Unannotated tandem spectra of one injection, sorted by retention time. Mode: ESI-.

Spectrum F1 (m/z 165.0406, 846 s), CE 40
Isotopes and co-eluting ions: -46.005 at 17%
major (>10%): 121.0293 149.0092 165.0409
minor (<10%): 74.9906 79.9572 91.0218

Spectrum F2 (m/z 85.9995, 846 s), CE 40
major (>10%): 78.9589 85.9995

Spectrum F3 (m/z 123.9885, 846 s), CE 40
major (>10%): 78.9588 87.1058 94.0297 96.0452

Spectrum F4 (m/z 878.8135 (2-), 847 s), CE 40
major (>10%): 156.9460 174.9565 350.9204 526.8853

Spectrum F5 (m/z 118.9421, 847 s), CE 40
major (>10%): 78.9589 101.9237
minor (<10%): 101.9302

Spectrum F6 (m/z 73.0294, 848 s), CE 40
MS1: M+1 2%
major (>10%): 73.0294
minor (<10%): 71.0138

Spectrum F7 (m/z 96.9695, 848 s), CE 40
major (>10%): 78.9589 96.9695

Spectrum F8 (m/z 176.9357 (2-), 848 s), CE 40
major (>10%): 78.9589 80.9631 156.9459 158.9501
minor (<10%): 158.9252 176.9357

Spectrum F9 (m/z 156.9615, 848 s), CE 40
major (>10%): 78.9589

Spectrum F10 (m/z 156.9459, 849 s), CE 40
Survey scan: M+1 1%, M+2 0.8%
major (>10%): 78.9589 156.9459

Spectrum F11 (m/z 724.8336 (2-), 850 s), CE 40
major (>10%): 156.9458 174.9565 336.8689 354.8790 372.8917 548.8561
minor (<10%): 258.8808 276.8914 350.9205

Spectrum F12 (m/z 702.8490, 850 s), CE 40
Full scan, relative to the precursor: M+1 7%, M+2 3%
major (>10%): 156.9459 174.9564 350.9203
minor (<10%): 78.9588

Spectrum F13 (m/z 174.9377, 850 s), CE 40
major (>10%): 78.9589 156.9459

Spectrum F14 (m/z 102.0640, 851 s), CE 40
major (>10%): 73.0294 102.0640
minor (<10%): 57.1395 89.3018

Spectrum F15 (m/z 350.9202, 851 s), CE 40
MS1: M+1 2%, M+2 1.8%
major (>10%): 78.9589 156.9460 174.9565

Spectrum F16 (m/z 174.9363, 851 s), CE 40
major (>10%): 78.9589 156.9460

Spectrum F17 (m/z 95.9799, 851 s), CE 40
major (>10%): 77.9695 78.9589 95.9801

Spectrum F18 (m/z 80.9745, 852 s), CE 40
major (>10%): 78.9589 80.9745
minor (<10%): 62.9639

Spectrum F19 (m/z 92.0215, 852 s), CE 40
major (>10%): 74.9907 75.9901 75.9942 92.0216
minor (<10%): 59.9672 60.9667

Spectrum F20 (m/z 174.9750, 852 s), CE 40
major (>10%): 78.9590 156.9460

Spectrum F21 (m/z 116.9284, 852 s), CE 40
major (>10%): 100.9258

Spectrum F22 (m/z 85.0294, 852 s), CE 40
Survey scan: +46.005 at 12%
major (>10%): 85.0294
minor (<10%): 50.4337 50.8037 57.1566 61.2018 64.8012 79.2033

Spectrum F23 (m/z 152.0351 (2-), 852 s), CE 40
major (>10%): 122.0373 152.0347
minor (<10%): 50.5566 67.8686 78.9590 120.0180 120.1124 135.0323 137.0193 162.2574 234.0867 274.4592

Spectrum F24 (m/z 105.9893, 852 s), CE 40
major (>10%): 59.9963 78.9590 105.9889

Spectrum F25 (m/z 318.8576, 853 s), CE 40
major (>10%): 158.9252 238.8916 318.8578
minor (<10%): 220.8806

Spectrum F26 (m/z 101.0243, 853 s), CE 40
major (>10%): 56.1051 62.2902 82.1140 101.0237

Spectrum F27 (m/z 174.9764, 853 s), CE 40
major (>10%): 78.9590 156.9460

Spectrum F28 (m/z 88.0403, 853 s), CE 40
major (>10%): 78.9590 80.9632 88.0402

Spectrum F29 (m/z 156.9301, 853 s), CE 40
major (>10%): 78.9590

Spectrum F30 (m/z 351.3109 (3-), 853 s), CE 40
major (>10%): 156.9460 174.9565
minor (<10%): 78.9588

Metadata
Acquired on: Thermo Q Exactive HF-X Orbitrap
Study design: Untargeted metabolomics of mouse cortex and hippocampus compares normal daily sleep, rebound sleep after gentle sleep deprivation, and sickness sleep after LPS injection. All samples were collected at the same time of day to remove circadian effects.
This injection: run type: pooled QC; method: data-dependent MS/MS, negative mode; material: Brain; chromatography: HILIC; SeQuant ZIC- pHILIC (150 x 2.1mm,5um)
Dataset: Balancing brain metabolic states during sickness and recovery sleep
